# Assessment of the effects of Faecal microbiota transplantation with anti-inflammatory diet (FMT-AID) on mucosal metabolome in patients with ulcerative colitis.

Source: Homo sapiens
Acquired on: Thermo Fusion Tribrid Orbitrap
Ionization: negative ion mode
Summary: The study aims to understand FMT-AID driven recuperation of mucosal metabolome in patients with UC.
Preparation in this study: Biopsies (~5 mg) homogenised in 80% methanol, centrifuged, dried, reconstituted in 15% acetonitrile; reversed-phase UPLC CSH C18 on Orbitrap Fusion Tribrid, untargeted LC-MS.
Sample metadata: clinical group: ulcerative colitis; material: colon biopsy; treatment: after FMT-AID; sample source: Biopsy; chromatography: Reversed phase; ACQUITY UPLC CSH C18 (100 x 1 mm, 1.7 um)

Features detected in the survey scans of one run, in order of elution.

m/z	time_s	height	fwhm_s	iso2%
523.2865	582	1.0e4	14	-
227.1653	584	6.5e4	7	-
425.3023	584	5.8e4	9	-
655.4733	584	2.7e4	12	-
295.1554	584	2.2e4	9	-
357.2649	584	2.2e4	7	-
373.2386	584	1.9e4	14	-
463.2079	584	1.3e4	12	-
297.1710	584	1.1e4	16	-
452.2783	584	1.0e4	7	-
329.1969	584	1.0e4	11	-
81.8080	584	1.0e4	18	-
412.9667	584	7.6e3	32	-
717.4373	585	4.0e4	12	-
90.9940	585	3.1e4	32	-
91.0132	585	2.6e4	23	-
297.1861	585	2.5e4	7	-
327.2987	585	2.4e4	14	-
327.1678	585	2.1e4	12	-
381.2648	585	1.7e4	20	-
191.1805	585	1.4e4	20	-
229.1810	585	1.4e4	7	-
257.1396	585	1.1e4	14	-
213.1496	587	4.7e4	9	-
855.5627	587	1.7e4	11	-
387.1944	587	1.7e4	7	-
213.0153	587	1.2e4	23	-
249.1497	589	7.5e4	7	-
678.4857	589	6.4e4	23	-
535.2663	589	5.5e4	7	-
480.3287	589	3.3e4	16	-
449.1640	589	1.1e4	25	-
147.0298	589	1.0e4	21	-
301.2025	589	7.9e3	12	-
426.2168	591	5.5e4	7	-
267.1239	591	5.3e4	7	-
522.1916	591	4.5e4	7	-
464.3026	591	3.1e4	9	-
453.2350	591	2.6e4	11	-
826.5977	591	2.5e4	16	-
249.1133	591	2.4e4	12	-
451.1637	591	2.2e4	30	-
480.2816	591	1.5e4	20	-
197.1183	591	1.3e4	7	-
241.1447	593	7.2e4	11	-
480.2887	593	4.9e4	16	-
311.1858	593	4.1e4	5	-
469.3650	593	2.5e4	7	-
359.2228	593	2.4e4	14	-
303.2180	593	2.3e4	21	-
480.4303	593	2.2e4	11	-
365.2066	593	1.8e4	23	-
193.0999	593	1.8e4	36	-
480.3418	593	1.7e4	21	-
269.1762	593	1.1e4	14	-
281.1757	593	9.3e3	7	-
124.0402	593	8.3e3	25	-
257.1760	594	7.5e4	9	-
387.2866	594	7.1e4	7	-
349.2385	594	6.2e4	27	-
173.5391	594	6.2e4	27	-
303.2425	594	6.2e4	12	-
631.4735	594	4.6e4	18	-
303.1734	594	4.5e4	25	-
372.2239	594	2.8e4	27	-
327.2478	594	1.3e4	20	-
364.2129	594	1.2e4	25	-
182.0458	594	7.4e3	11	-
580.2351	596	3.9e4	27	-
961.6276	596	2.4e4	21	-
714.3962	596	1.6e4	18	-
120.0770	596	1.4e4	23	-
392.3172	596	1.3e4	27	-
75.8087	596	1.1e4	18	-
193.9917	596	1.1e4	48	-
94.1586	596	1.1e4	14	-
283.2644	596	1.0e4	14	-
238.0776	596	1.0e4	28	-
120.0784	596	8.2e3	12	-
607.4735	598	8.2e4	20	-
490.1663	598	5.4e4	28	-
337.1329	598	4.7e4	7	-
201.1496	598	4.3e4	9	-
401.1490	598	3.9e4	7	-
303.2464	598	3.7e4	18	-
475.1977	598	3.5e4	7	-
343.2125	598	2.7e4	11	-
134.9217	598	8.1e3	9	-
303.2228	600	7.6e4	21	-
363.2098	600	5.2e4	27	-
361.2382	600	4.1e4	9	-
243.1966	600	3.4e4	9	-
300.2544	600	1.6e4	9	-
295.1126	600	1.3e4	25	-
418.1818	600	1.2e4	20	-
424.1292	600	1.0e4	11	-
303.2821	600	9.8e3	14	-
215.1653	601	7.4e4	9	-
339.2095	601	7.2e4	21	57
690.3963	601	6.9e4	21	-
303.2437	601	6.7e4	23	-
303.2909	601	4.6e4	18	-
422.1323	601	3.5e4	21	-
480.4244	601	2.2e4	27	-
75.8080	601	2.0e4	23	-
434.1945	601	1.8e4	25	-
130.9283	601	1.6e4	21	-
259.2434	601	1.5e4	21	-
616.2849	601	1.5e4	25	-
181.0635	601	1.3e4	27	-
323.2590	601	1.2e4	18	-
691.4248	601	1.1e4	18	-
277.1811	603	9.8e4	9	-
337.2385	603	4.1e4	21	-
264.0879	603	3.8e4	7	-
380.2807	603	2.9e4	9	-
303.2489	603	2.5e4	18	-
303.2135	603	1.9e4	12	-
435.2961	603	1.5e4	11	-
194.0458	603	1.2e4	21	-
303.2708	603	1.1e4	12	-
118.9326	603	1.0e4	11	-
347.1840	605	7.7e4	7	-
453.3334	605	7.5e4	7	-
275.1654	605	6.4e4	7	-
239.1654	605	4.1e4	7	-
398.1322	605	2.2e4	16	-
439.2077	605	2.1e4	25	-
354.3016	605	1.9e4	12	-
432.1610	605	1.4e4	27	-
130.9411	605	1.3e4	18	-
133.0141	605	1.0e4	20	-
315.2173	605	9.1e3	11	-
169.0142	605	8.9e3	34	-
526.3174	607	9.1e4	46	-
313.2385	607	7.0e4	23	-
271.1917	607	6.5e4	7	-
433.1910	607	6.4e4	27	-
491.2762	607	6.4e4	7	-
367.1916	607	3.8e4	7	-
666.3963	607	3.7e4	16	-
347.1994	607	3.6e4	12	-
283.1916	607	2.4e4	18	-
574.4227	607	2.2e4	21	-
480.1934	607	2.1e4	11	-
281.2488	607	1.4e4	20	-
540.3676	607	1.2e4	20	-
255.1241	607	1.0e4	20	-
100.9222	607	9.8e3	11	-
287.1057	607	9.3e3	16	-
232.0003	607	9.2e3	20	-
391.2701	609	5.8e4	9	-
247.1705	609	3.4e4	9	-
240.0878	609	1.6e4	137	-
147.0298	609	1.0e4	36	-
103.0035	609	9.4e3	12	-
389.2370	610	4.9e4	14	-
645.3399	610	4.2e4	9	-
257.2124	610	3.2e4	11	-
405.2860	610	2.5e4	7	-
289.1482	610	1.6e4	192	-
255.1967	610	1.5e4	23	-
100.9351	610	1.4e4	28	-
199.0976	610	1.2e4	75	-
239.0676	610	1.2e4	7	-
402.3590	612	4.5e4	9	-
325.2385	612	3.7e4	23	-
534.3569	612	2.7e4	16	-
470.3489	612	2.5e4	11	-
377.2100	612	2.3e4	14	-
510.2531	612	1.1e4	23	-
180.0302	612	9.1e3	66	-
269.1314	612	8.7e3	27	-
452.3148	614	4.7e4	20	-
371.1996	614	3.6e4	7	-
578.3831	614	2.5e4	18	-
302.6336	614	1.7e4	71	-
409.1910	614	1.4e4	11	-
578.3103	614	1.1e4	25	-
251.1290	614	1.1e4	9	-
448.3071	616	9.8e4	12	-
467.3492	616	7.1e4	7	-
477.2497	616	5.9e4	11	-
466.1666	616	5.9e4	12	-
66.0419	616	4.4e4	14	-
427.1639	616	3.5e4	12	-
363.2543	616	2.8e4	7	-
584.5274	616	2.8e4	27	-
642.3957	616	2.4e4	9	-
490.3306	616	2.3e4	16	-
313.1577	616	1.8e4	98	-
408.1611	616	1.8e4	16	-
424.1561	616	1.7e4	11	-
369.2283	616	1.5e4	12	-
325.1952	616	1.4e4	62	-
580.4948	616	1.3e4	21	-
429.1593	616	1.3e4	7	-
66.0425	616	1.2e4	11	-
471.2425	616	1.2e4	41	-
311.1794	616	1.2e4	34	-
498.2899	616	1.1e4	14	-
395.2629	616	8.6e3	21	-
451.3543	617	1.0e5	7	-
476.3148	617	8.0e4	18	-
309.2074	617	4.6e4	9	-
305.2123	617	3.6e4	14	-
229.1810	617	2.9e4	23	-
584.3491	617	1.9e4	14	-
119.0348	617	1.3e4	16	-
453.2320	617	1.2e4	21	-
68.9955	617	1.2e4	27	-
323.2229	617	1.1e4	9	-
241.1810	619	9.8e4	7	-
285.2073	619	8.1e4	9	-
383.2229	619	6.4e4	7	-
157.0117	619	1.5e4	34	-
541.3357	619	1.2e4	7	-
283.2644	619	1.1e4	16	-
662.3654	621	5.8e4	16	-
514.2842	621	5.8e4	37	-
776.5445	621	4.5e4	34	-
764.5245	621	4.3e4	37	-
574.3130	621	3.8e4	12	-
805.5804	621	3.7e4	36	-
377.2731	621	3.5e4	66	-
393.1718	621	3.4e4	41	-
459.2155	621	2.4e4	28	-
626.3677	621	2.3e4	16	-
365.1404	621	1.8e4	59	-
566.3468	621	1.7e4	34	-
810.5663	621	1.7e4	32	-
407.1875	621	1.7e4	66	-
434.2913	621	1.7e4	32	-
325.1728	621	1.6e4	39	-
597.3866	621	1.6e4	11	-
447.1345	621	1.6e4	126	-
389.2099	621	1.5e4	112	-
102.9333	621	1.3e4	11	-
325.1753	621	1.3e4	11	-
66.1534	621	1.3e4	9	-
433.2363	621	1.2e4	110	-
827.5648	621	1.1e4	30	-
550.3149	621	1.1e4	14	-
235.9262	621	1.0e4	18	-
138.0195	621	1.0e4	11	-
499.2219	621	1.0e4	11	-
453.2625	621	9.6e3	11	-
325.1194	621	8.7e3	21	-
291.1602	623	7.1e4	12	-
415.2256	623	6.1e4	117	-
644.3936	623	6.0e4	12	-
744.5558	623	2.6e4	39	-
511.3042	623	2.2e4	110	-
173.9261	623	1.8e4	25	-
305.1891	623	1.8e4	7	-
339.2539	623	1.6e4	12	-
621.3062	623	1.5e4	27	-
780.5678	623	1.4e4	34	-
260.9165	623	1.4e4	48	-
546.2826	623	1.4e4	37	-
129.9362	623	1.3e4	16	-
741.5279	623	1.1e4	28	-
452.2868	623	1.0e4	41	-
885.5513	623	9.3e3	18	-
408.3121	625	3.9e4	7	-
435.3593	625	3.2e4	7	-
341.2335	625	2.6e4	12	-
389.2701	625	2.5e4	7	-
339.2148	625	2.3e4	7	-
356.9793	625	1.3e4	14	-
145.0869	625	1.2e4	73	-
376.1556	626	5.8e4	7	-
328.1622	626	2.3e4	55	-
287.2230	626	1.7e4	9	-
556.3416	626	1.3e4	7	-
399.2213	626	1.1e4	41	-
99.0086	626	1.0e4	57	-
267.1967	628	3.7e4	14	-
207.1027	628	1.8e4	23	-
355.2047	630	9.8e4	7	-
368.3171	630	7.6e4	18	-
357.2017	630	3.4e4	7	-
378.2418	630	2.0e4	18	-
365.2254	630	1.6e4	11	-
103.0035	630	1.0e4	30	-
249.1134	630	9.5e3	14	-
743.4133	632	7.8e4	9	-
477.1793	632	3.4e4	14	33
429.1740	634	8.3e4	14	-
243.1967	634	7.4e4	9	-
424.2472	634	5.8e4	12	-
516.1822	634	3.5e4	14	-
313.1758	634	3.4e4	121	-
459.2061	634	2.6e4	16	-
283.2281	634	2.4e4	18	-
299.2229	634	2.1e4	14	-
397.2357	634	1.7e4	11	-
311.1795	634	1.6e4	80	-
375.2539	634	1.4e4	11	-
198.9316	634	1.1e4	57	-
232.5612	634	1.1e4	20	-
305.1760	635	7.0e4	16	-
748.5696	635	4.6e4	30	-
327.1638	635	4.5e4	135	-
494.3254	635	4.2e4	14	-
315.1967	635	4.2e4	9	-
407.2570	635	4.1e4	21	-
353.2158	635	3.0e4	114	-
380.3172	635	2.7e4	21	-
423.3094	635	2.7e4	11	-
740.5246	635	2.3e4	39	-
409.2722	635	2.2e4	12	-
335.2636	635	2.2e4	96	-
726.5639	635	2.1e4	7	-
342.1993	635	1.6e4	112	-
514.3305	635	1.5e4	12	-
295.1375	635	1.4e4	137	-
503.2973	635	1.4e4	20	-
745.5589	635	1.3e4	23	-
850.5616	635	1.2e4	21	-
458.1769	635	1.2e4	11	-
701.5325	635	1.0e4	21	-
68.9955	635	9.9e3	44	-
520.2685	635	9.2e3	32	-
552.3674	637	6.4e4	12	-
779.5645	637	5.3e4	57	-
285.2437	637	4.5e4	11	-
562.3151	637	4.2e4	9	-
91.0135	637	2.5e4	37	-
391.2980	637	2.2e4	16	-
283.1375	637	1.8e4	130	-
325.1958	637	1.6e4	48	-
439.2256	637	1.3e4	87	-
800.5452	637	1.2e4	52	-
130.9281	637	1.2e4	20	-
455.2479	637	1.1e4	12	-
102.9333	637	1.1e4	9	-
481.3324	637	1.1e4	7	-
321.2114	637	1.0e4	36	-
474.2627	639	7.4e4	16	-
360.1607	639	5.7e4	7	-
353.3062	639	4.7e4	12	-
503.2654	639	1.6e4	50	-
392.2290	641	3.1e4	109	-
402.3014	642	2.5e4	16	-
856.6088	642	2.5e4	11	-
582.3781	642	2.3e4	18	-
369.3012	642	1.3e4	25	-
564.2401	644	4.4e4	16	-
929.6378	644	1.9e4	9	-
333.1841	644	1.6e4	9	-
116.0783	644	1.5e4	14	-
453.1795	644	1.3e4	18	-
325.2500	644	1.1e4	57	-
130.9607	644	1.1e4	12	-
100.9448	644	1.0e4	12	-
115.9344	644	9.8e3	12	-
311.2300	644	9.8e3	12	-
405.1740	646	7.9e4	12	-
355.1584	646	7.0e4	14	-
243.1967	646	6.8e4	9	-
568.2659	646	6.6e4	20	-
299.0312	646	6.6e4	16	-
327.1916	646	4.3e4	123	-
492.1822	646	3.3e4	12	-
464.2005	646	3.1e4	12	-
284.2233	646	2.7e4	7	-
323.1687	646	2.3e4	123	-
249.1532	646	2.2e4	64	-
442.1666	646	2.1e4	16	-
370.2389	646	1.9e4	46	-
437.3041	646	1.6e4	25	-
592.2656	646	1.5e4	16	-
464.3452	646	1.4e4	11	-
510.2530	646	1.0e4	12	-
227.1290	646	1.0e4	52	-
115.9228	646	9.9e3	12	-
526.3152	648	5.7e4	9	-
464.2072	648	2.0e4	16	-
301.2387	648	1.9e4	16	-
351.2542	648	1.6e4	27	-
130.9288	648	1.5e4	23	-
500.2974	648	1.2e4	9	-
447.3328	650	7.6e4	14	-
173.5380	650	5.9e4	12	-
365.2254	650	3.6e4	11	-
397.2361	650	2.6e4	12	-
375.2541	650	2.0e4	12	-
285.2589	650	1.6e4	12	-
100.9221	650	1.0e4	9	-
136.8915	650	9.6e3	18	-
495.3285	650	9.4e3	9	-
496.3410	651	8.4e4	18	-
299.2230	651	5.5e4	16	-
464.3355	651	4.4e4	14	-
509.3959	651	2.6e4	7	-
438.2632	651	2.5e4	7	-
175.0782	651	2.1e4	240	-
612.3312	651	1.9e4	14	-
337.1844	651	1.7e4	121	-
